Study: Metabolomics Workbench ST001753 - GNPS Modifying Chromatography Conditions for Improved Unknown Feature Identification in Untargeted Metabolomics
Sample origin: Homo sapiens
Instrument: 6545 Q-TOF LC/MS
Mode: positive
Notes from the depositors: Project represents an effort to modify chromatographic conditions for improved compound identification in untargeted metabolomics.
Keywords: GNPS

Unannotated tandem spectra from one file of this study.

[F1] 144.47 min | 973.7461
905.7557:100 906.7535:12 973.7562:11 927.8062:6 404.9202:5 905.4936:5 430.9050:5 627.5400:4 745.5109:4 929.7342:4

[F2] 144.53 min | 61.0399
44.0141:100 44.0495:54 45.0545:6

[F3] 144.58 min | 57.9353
57.9352:100 42.0346:38 56.0501:2

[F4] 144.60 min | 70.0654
70.0666:100 42.0333:84 42.0415:67 44.0482:42

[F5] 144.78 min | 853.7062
853.6968:100 226.9496:13 763.7752:6 455.8577:5 356.9151:4 739.6517:4 69.0680:3 579.5037:3 513.8628:3 442.8723:3

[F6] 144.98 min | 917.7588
917.7569:100 46.0652:11 281.1697:5 86.0943:4 265.2437:3 849.5287:2 426.8390:2 613.5295:2 720.7974:2 656.8191:2

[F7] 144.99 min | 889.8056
590.5201:100 604.5384:35 889.8024:32 589.5153:31 602.5151:26 592.5350:22 603.5263:12 601.5149:10 591.5297:9 872.7687:9

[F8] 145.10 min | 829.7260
829.7227:100 90.9766:16 226.9479:7 573.4769:4 233.1060:4 551.4953:4 550.3934:3 285.1094:3 573.2998:3 770.4785:2

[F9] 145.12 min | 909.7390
909.7335:100 859.5305:4 842.4797:4 649.5235:4 819.8422:3 294.9268:2 74.0964:2 472.8908:2 667.5271:2 158.9639:2

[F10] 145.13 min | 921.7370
921.7295:100 639.7346:2 74.0959:2 665.5116:2 568.7944:1 340.6564:1 789.9370:1 461.9968:1 677.9700:1 151.0707:1

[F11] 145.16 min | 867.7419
867.7369:100 46.0669:9 362.9743:6 599.4886:3 362.9312:3 424.8988:3 226.9434:2 588.9843:2 419.6841:2 751.2089:1

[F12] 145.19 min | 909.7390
909.7430:100 283.0113:11 430.9123:9 627.5263:6 878.3212:5 846.6739:5 602.4980:4 600.4988:4 226.9429:4 773.7194:3
